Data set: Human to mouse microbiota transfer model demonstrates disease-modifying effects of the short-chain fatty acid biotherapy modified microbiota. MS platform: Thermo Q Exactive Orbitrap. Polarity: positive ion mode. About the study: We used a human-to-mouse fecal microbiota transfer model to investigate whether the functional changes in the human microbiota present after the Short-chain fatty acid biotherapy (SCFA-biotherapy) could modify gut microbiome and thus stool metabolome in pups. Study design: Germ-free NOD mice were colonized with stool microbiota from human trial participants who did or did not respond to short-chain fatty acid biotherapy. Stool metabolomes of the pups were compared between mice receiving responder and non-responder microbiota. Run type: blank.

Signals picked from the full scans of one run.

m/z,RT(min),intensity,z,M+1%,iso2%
340.294,28.48,1.4e6,-,-,-
182.010,28.48,5.1e5,-,-,-
351.251,28.50,4.4e6,-,-,-
340.317,28.50,1.6e6,-,-,-
331.756,28.50,1.4e6,-,-,-
453.431,28.50,7.2e5,-,-,-
276.728,28.51,5.5e6,-,-,-
340.705,28.51,5.0e5,-,-,-
340.099,28.51,5.0e5,3,77,-
340.718,28.53,8.9e5,-,-,-
349.265,28.53,4.9e5,-,-,-
227.152,28.53,4.8e5,-,-,-
340.192,28.58,1.1e6,-,-,-
213.178,28.58,5.6e5,-,-,-
352.253,28.59,6.2e5,-,-,-
453.239,28.62,5.5e5,-,-,-
340.329,28.68,8.8e5,-,-,-
103.087,28.68,4.7e5,-,-,-
151.033,29.27,1.7e6,1,9,-
107.967,29.27,4.6e5,-,-,-
103.087,30.18,5.1e5,-,-,-
103.087,31.37,5.7e5,-,-,-
119.082,31.37,4.7e5,-,-,-
